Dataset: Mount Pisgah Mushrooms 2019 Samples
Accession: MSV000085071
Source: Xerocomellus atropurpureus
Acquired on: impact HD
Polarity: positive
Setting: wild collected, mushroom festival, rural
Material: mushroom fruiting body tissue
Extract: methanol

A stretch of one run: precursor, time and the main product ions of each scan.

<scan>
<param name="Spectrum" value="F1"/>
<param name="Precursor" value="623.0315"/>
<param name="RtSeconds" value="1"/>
<MZ>331.9436 393.9635 413.9716 415.9685 455.9815 475.9905 477.9855 540.0046 558.0148 623.0321</MZ>
<int>10 21 13 11 17 20 32 84 31 100</int>
</scan>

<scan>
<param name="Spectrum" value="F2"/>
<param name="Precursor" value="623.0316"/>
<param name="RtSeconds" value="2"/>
<MZ>393.9627 413.9716 415.9666 455.9842 475.9907 477.9855 540.0037 541.0070 558.0130 623.0317</MZ>
<int>19 11 10 14 19 36 80 10 29 100</int>
</scan>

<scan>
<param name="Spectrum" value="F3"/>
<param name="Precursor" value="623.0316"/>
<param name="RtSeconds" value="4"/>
<MZ>393.9628 413.9696 415.9658 455.9814 475.9902 477.9842 540.0037 541.0065 558.0143 623.0309</MZ>
<int>15 10 10 14 14 33 80 11 24 100</int>
</scan>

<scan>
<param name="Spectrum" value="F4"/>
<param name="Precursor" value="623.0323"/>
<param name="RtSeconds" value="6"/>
<MZ>393.9630 413.9707 415.9668 455.9807 475.9898 477.9845 540.0049 541.0051 558.0165 623.0310</MZ>
<int>20 12 14 18 15 32 82 12 30 100</int>
</scan>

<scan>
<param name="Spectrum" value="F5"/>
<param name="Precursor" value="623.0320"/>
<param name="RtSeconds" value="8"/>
<MZ>393.9641 413.9684 415.9656 455.9822 475.9898 477.9855 540.0037 541.0079 558.0146 623.0326</MZ>
<int>15 11 12 15 19 29 83 10 28 100</int>
</scan>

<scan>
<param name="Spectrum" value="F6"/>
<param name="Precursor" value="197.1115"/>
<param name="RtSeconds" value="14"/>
<MZ>83.0310 84.0550 95.0339 96.0330 109.9824 110.0447 127.9959 130.0637 146.0089 154.1142</MZ>
<int>8 12 100 11 5 8 7 6 9 23</int>
</scan>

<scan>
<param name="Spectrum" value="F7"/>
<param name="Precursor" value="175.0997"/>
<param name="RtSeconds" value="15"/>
<MZ>70.0360 71.0203 71.0391 72.0517 112.0617 116.0457 130.0745 158.0715 175.1005</MZ>
<int>100 3 4 3 3 11 18 2 4</int>
</scan>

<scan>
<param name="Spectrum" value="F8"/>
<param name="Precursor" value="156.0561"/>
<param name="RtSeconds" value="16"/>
<MZ>81.0175 82.0252 83.0325 84.0346 93.0186 95.0338 110.0462 111.0487</MZ>
<int>14 18 48 3 34 20 100 5</int>
</scan>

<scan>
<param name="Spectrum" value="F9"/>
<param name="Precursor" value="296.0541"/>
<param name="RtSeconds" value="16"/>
<MZ>71.0435 86.0694 104.0818 116.0471 117.9808 161.9751 162.9775 175.1007 236.9769 296.0543</MZ>
<int>4 23 100 7 14 51 5 17 15 6</int>
</scan>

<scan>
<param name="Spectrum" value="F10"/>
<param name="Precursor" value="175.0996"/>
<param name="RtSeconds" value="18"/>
<MZ>70.0360 71.0393 72.0525 84.0528 86.0340 98.0353 112.0610 116.0458 130.0737 175.1010</MZ>
<int>100 4 4 4 3 3 4 13 22 3</int>
</scan>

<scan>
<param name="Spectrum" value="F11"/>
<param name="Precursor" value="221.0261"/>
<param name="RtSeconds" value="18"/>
<MZ>84.0168 84.0535 85.0575 102.0291 105.0114 130.0636 135.0448 162.0339 176.1089 177.1089</MZ>
<int>9 49 5 100 7 50 5 11 59 5</int>
</scan>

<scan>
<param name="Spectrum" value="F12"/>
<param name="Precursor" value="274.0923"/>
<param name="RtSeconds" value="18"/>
<MZ>70.0366 84.0532 90.0288 110.0455 116.0463 130.0717 175.0992 187.0184 200.0674 274.0894</MZ>
<int>22 36 34 25 27 19 55 100 43 19</int>
</scan>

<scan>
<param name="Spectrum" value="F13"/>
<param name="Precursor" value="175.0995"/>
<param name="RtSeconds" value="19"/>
<MZ>70.0362 71.0199 71.0395 72.0518 82.0374 84.0160 116.0471 130.0753 158.0623 175.0982</MZ>
<int>100 7 7 5 5 6 19 25 5 5</int>
</scan>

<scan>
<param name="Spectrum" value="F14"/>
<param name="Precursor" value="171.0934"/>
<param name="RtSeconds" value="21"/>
<MZ>70.0361 85.0488 86.0503 87.0170 98.0351 171.0932</MZ>
<int>1 47 1 15 2 100</int>
</scan>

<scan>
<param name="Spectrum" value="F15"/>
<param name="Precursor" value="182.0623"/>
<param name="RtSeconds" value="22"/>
<MZ>77.0100 91.0274 92.0307 95.0226 105.0195 107.0240 119.0251 123.0203 136.0529 147.0224</MZ>
<int>8 100 6 41 7 17 53 36 45 5</int>
</scan>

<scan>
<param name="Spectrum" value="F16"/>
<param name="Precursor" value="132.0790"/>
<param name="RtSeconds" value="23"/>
<MZ>69.0411 70.0431 84.0178 85.0209 86.0692 87.0730 119.0117</MZ>
<int>14 3 12 2 100 10 3</int>
</scan>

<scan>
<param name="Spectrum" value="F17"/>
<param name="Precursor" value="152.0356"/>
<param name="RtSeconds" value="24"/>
<MZ>82.9983 92.9821 107.0099 110.0100 111.0127 128.0218 134.0207 135.0075 136.0101 152.0360</MZ>
<int>2 4 4 34 2 4 5 100 10 24</int>
</scan>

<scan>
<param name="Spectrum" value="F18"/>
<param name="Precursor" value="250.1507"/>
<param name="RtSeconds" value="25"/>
<MZ>97.0016 100.0855 144.0429 166.1021 170.0981 172.1131 176.0727 214.1272 232.1387 233.1426</MZ>
<int>4 6 4 6 8 7 17 23 100 7</int>
</scan>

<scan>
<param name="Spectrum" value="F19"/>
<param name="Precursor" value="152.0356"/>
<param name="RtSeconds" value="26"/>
<MZ>79.9953 107.0081 108.0567 109.0494 110.0103 128.0188 134.0242 135.0081 135.9929 152.0345</MZ>
<int>5 5 7 4 52 5 5 100 20 23</int>
</scan>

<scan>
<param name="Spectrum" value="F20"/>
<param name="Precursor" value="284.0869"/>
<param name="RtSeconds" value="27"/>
<MZ>110.0105 135.0079 135.9925 136.0381 152.0354 153.0195 154.0040 154.0236 176.0523 218.0646</MZ>
<int>12 12 7 2 100 55 7 3 4 5</int>
</scan>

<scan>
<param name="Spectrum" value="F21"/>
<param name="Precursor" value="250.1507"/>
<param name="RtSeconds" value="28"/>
<MZ>97.0023 100.0860 130.0996 158.0601 166.1027 170.0980 176.0721 214.1269 232.1387 233.1425</MZ>
<int>5 9 6 5 7 6 24 36 100 9</int>
</scan>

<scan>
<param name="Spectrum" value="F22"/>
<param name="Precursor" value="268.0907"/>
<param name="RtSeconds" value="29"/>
<MZ>136.0394 137.0239 137.0417 149.0857 152.0363 163.1039 163.9954 176.0525 181.0817 249.1078</MZ>
<int>100 18 9 3 4 5 3 3 3 3</int>
</scan>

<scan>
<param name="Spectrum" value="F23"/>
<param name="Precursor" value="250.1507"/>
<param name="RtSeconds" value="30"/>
<MZ>100.0858 130.0993 158.0606 166.1020 170.0987 172.1136 176.0729 214.1264 232.1388 233.1401</MZ>
<int>8 7 6 8 5 6 26 37 100 10</int>
</scan>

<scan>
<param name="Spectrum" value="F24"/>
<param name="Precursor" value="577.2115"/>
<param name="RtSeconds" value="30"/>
<MZ>185.0778 189.0734 203.0900 213.0602 231.0862 232.1398 277.0949 295.1067 409.1427 427.1554</MZ>
<int>19 25 23 100 29 22 60 48 22 39</int>
</scan>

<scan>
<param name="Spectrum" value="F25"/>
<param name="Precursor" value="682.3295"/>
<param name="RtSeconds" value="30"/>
<MZ>88.0850 213.0592 277.0934 295.1071 409.1424 427.1540 428.1568 445.1655 577.2124 578.2135</MZ>
<int>47 66 39 49 41 88 17 20 100 43</int>
</scan>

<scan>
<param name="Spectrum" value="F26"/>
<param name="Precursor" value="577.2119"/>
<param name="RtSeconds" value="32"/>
<MZ>111.0194 115.0142 133.0416 189.0740 213.0597 231.0861 232.1385 277.0945 295.1057 427.1525</MZ>
<int>25 33 24 24 100 38 32 80 51 31</int>
</scan>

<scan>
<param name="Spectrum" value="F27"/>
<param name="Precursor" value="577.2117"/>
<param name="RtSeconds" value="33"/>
<MZ>115.0145 189.0728 213.0596 217.0694 231.0862 249.0981 277.0942 295.1060 409.1421 427.1531</MZ>
<int>31 39 100 22 38 24 76 52 29 36</int>
</scan>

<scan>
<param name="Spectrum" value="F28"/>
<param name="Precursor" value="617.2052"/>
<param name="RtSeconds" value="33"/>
<MZ>423.1566 467.1481 468.1522 485.1590 540.0046 555.2034 599.1929 600.1965 601.1978 617.2045</MZ>
<int>18 32 8 6 9 11 72 23 5 100</int>
</scan>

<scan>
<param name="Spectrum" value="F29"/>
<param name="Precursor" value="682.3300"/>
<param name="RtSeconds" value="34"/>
<MZ>88.0850 213.0597 277.0943 295.1065 409.1432 427.1544 428.1568 445.1672 577.2126 578.2141</MZ>
<int>32 75 47 47 42 100 25 22 79 27</int>
</scan>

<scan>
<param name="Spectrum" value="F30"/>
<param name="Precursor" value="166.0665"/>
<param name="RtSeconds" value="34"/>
<MZ>77.0104 91.0284 93.0436 95.0214 103.0281 105.0202 118.0407 120.0572 121.0601 130.0426</MZ>
<int>14 6 6 5 80 11 3 100 9 4</int>
</scan>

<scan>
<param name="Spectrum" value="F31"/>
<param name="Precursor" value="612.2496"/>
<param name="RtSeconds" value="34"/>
<MZ>213.0596 277.0941 295.1060 409.1423 427.1541 428.1563 445.1647 467.1490 577.2132 599.1929</MZ>
<int>100 56 63 53 99 25 29 39 58 70</int>
</scan>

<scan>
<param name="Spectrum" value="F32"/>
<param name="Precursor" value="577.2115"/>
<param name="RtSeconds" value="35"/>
<MZ>115.0151 133.0413 189.0726 213.0596 217.0687 231.0862 249.0974 277.0936 295.1057 427.1541</MZ>
<int>32 26 37 100 27 39 28 66 47 40</int>
</scan>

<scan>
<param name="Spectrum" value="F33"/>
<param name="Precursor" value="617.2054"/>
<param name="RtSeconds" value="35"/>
<MZ>423.1549 467.1477 468.1544 477.9840 485.1633 540.0037 555.2028 599.1938 600.1990 617.2055</MZ>
<int>18 44 8 6 7 14 9 75 21 100</int>
</scan>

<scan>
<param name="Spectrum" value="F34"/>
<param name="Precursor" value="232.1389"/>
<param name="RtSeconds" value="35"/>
<MZ>74.0318 84.0516 85.0010 86.0038 89.0158 137.0373 144.0803 173.0606 230.0763 232.1378</MZ>
<int>5 3 100 4 4 4 8 9 11 13</int>
</scan>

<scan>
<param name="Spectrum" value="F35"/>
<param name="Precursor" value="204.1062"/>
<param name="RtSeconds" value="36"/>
<MZ>74.0669 84.0166 85.0019 85.0198 102.0299 130.0267 157.1137 158.0965 186.0939 187.0964</MZ>
<int>6 100 10 8 9 60 7 4 52 8</int>
</scan>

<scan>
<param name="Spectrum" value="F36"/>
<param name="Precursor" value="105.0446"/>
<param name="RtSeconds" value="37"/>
<MZ>77.0107 78.0127 79.0262 95.0225 102.0209 103.0290 105.0454</MZ>
<int>100 9 32 44 11 42 19</int>
</scan>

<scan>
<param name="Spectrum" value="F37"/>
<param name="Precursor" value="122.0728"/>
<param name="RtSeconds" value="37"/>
<MZ>77.0102 78.0145 79.0262 80.0296 95.0228 103.0288 104.0325 105.0192 105.0446 106.0479</MZ>
<int>57 5 39 3 23 68 11 35 100 14</int>
</scan>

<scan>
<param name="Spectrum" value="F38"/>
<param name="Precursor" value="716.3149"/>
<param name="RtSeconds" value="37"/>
<MZ>105.0445 122.0724 213.0598 277.0933 295.1073 409.1419 427.1530 445.1638 577.2104 578.2136</MZ>
<int>83 100 55 30 42 46 77 23 76 23</int>
</scan>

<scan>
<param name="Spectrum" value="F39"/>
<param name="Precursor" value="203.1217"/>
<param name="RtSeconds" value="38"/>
<MZ>74.0670 83.0326 84.0168 85.0021 85.0194 88.0128 102.0295 130.0271 186.0936 187.0977</MZ>
<int>4 3 100 5 5 5 10 45 31 3</int>
</scan>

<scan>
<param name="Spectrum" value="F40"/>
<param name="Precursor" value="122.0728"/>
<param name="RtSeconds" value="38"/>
<MZ>77.0103 78.0139 79.0262 80.0293 95.0230 103.0287 104.0321 105.0196 105.0445 106.0479</MZ>
<int>56 4 37 4 22 73 8 37 100 15</int>
</scan>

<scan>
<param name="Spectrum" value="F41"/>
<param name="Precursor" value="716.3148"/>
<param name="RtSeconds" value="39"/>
<MZ>105.0440 122.0731 213.0585 277.0943 295.1056 409.1410 427.1537 445.1640 577.2101 578.2156</MZ>
<int>96 100 48 40 31 28 75 21 56 19</int>
</scan>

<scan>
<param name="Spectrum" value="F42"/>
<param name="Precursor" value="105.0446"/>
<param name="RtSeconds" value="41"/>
<MZ>77.0101 79.0243 95.0219 103.0289 105.0442</MZ>
<int>100 5 19 26 31</int>
</scan>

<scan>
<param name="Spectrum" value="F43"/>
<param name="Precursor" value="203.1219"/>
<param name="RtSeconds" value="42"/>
<MZ>84.0166 85.0004 85.0220 86.0688 88.0129 102.0302 105.0454 130.0267 157.1137 186.0944</MZ>
<int>100 10 3 3 12 5 8 48 4 39</int>
</scan>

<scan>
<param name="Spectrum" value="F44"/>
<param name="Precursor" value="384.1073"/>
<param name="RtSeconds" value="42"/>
<MZ>136.0393 162.0575 163.0593 188.0384 192.0333 206.0509 234.0473 252.0590 253.0608 384.1078</MZ>
<int>15 20 3 15 16 10 14 100 10 4</int>
</scan>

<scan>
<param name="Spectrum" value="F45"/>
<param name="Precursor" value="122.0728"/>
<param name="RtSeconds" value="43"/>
<MZ>77.0101 78.0147 79.0261 95.0229 103.0286 104.0328 105.0196 105.0447 106.0229 106.0479</MZ>
<int>53 4 42 24 80 11 35 100 4 12</int>
</scan>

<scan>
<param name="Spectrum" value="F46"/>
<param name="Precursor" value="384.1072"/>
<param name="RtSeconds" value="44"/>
<MZ>136.0394 148.0397 162.0572 188.0385 192.0336 206.0499 234.0464 252.0586 253.0605 384.1066</MZ>
<int>13 2 18 13 14 9 15 100 9 3</int>
</scan>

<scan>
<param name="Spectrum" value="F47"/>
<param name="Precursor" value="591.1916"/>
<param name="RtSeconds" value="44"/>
<MZ>115.0149 175.0560 185.0768 189.0728 213.0595 231.0863 277.0942 295.1055 409.1432 427.1537</MZ>
<int>36 25 23 26 100 40 67 23 26 55</int>
</scan>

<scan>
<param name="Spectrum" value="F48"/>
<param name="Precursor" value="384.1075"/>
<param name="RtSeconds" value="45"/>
<MZ>136.0396 162.0570 163.0585 188.0381 192.0338 206.0500 234.0474 252.0585 253.0611 384.1058</MZ>
<int>13 20 2 16 12 10 14 100 13 3</int>
</scan>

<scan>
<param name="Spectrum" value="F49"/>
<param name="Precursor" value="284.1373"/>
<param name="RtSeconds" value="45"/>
<MZ>103.0289 105.0445 106.0480 134.0741 164.0879 200.0890 248.1138 249.1153 266.1247 267.1281</MZ>
<int>3 100 6 22 3 4 17 3 51 5</int>
</scan>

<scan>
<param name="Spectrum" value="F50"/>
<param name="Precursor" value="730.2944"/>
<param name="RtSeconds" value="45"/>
<MZ>105.0438 122.0724 213.0593 277.0939 295.1070 409.1446 427.1536 428.1578 591.1906 592.1909</MZ>
<int>83 77 52 25 14 30 100 20 91 21</int>
</scan>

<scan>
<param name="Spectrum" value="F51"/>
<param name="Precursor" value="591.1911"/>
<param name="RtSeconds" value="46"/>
<MZ>115.0145 175.0555 189.0725 203.0895 213.0594 231.0862 277.0939 295.1055 409.1425 427.1530</MZ>
<int>32 25 29 21 100 38 63 30 31 66</int>
</scan>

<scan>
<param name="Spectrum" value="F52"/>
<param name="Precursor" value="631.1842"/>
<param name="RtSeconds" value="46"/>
<MZ>277.0933 405.1458 427.1507 449.1362 450.1411 467.1478 613.1744 614.1774 615.1809 631.1839</MZ>
<int>4 3 3 14 3 8 43 12 3 100</int>
</scan>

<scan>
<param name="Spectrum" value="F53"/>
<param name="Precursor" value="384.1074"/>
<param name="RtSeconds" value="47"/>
<MZ>136.0395 162.0576 188.0385 192.0332 206.0509 234.0483 235.0523 252.0586 253.0597 254.0618</MZ>
<int>12 26 12 17 12 18 3 100 15 3</int>
</scan>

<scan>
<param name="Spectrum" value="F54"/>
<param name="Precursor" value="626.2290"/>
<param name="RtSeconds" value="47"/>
<MZ>213.0595 277.0938 295.1059 409.1405 427.1534 428.1574 591.1898 613.1725 623.0328 624.0326</MZ>
<int>54 34 24 28 100 21 63 47 80 23</int>
</scan>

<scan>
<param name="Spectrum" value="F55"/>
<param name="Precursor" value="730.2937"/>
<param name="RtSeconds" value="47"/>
<MZ>105.0443 122.0730 213.0579 277.0935 295.1039 409.1455 427.1518 428.1579 591.1925 592.1916</MZ>
<int>85 96 36 39 20 23 100 28 97 25</int>
</scan>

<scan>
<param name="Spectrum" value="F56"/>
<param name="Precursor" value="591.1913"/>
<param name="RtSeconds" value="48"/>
<MZ>115.0145 185.0780 189.0725 213.0601 231.0863 249.0978 277.0947 295.1064 409.1424 427.1537</MZ>
<int>38 23 28 100 34 26 68 25 25 62</int>
</scan>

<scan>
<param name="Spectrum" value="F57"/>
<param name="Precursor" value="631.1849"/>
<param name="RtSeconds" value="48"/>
<MZ>213.0607 277.0943 405.1466 427.1550 449.1354 467.1467 569.1830 613.1732 614.1776 631.1848</MZ>
<int>3 4 4 3 11 8 3 43 12 100</int>
</scan>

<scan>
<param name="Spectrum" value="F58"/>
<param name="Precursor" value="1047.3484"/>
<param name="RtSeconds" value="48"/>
<MZ>213.0590 277.0947 295.1054 296.1090 335.1027 353.1133 409.1429 427.1530 445.1647 446.1690</MZ>
<int>17 37 100 18 11 21 19 42 47 10</int>
</scan>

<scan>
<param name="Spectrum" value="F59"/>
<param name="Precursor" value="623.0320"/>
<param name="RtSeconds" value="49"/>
<MZ>213.0599 393.9629 427.1541 455.9829 475.9911 477.9834 540.0032 558.0146 591.1893 623.0309</MZ>
<int>14 17 23 13 14 32 82 25 14 100</int>
</scan>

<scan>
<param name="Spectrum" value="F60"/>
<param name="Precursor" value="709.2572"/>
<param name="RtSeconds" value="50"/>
<MZ>149.0228 189.0729 213.0593 249.0972 277.0944 295.1057 409.1412 427.1533 445.1634 622.0295</MZ>
<int>33 20 100 22 58 53 26 56 26 80</int>
</scan>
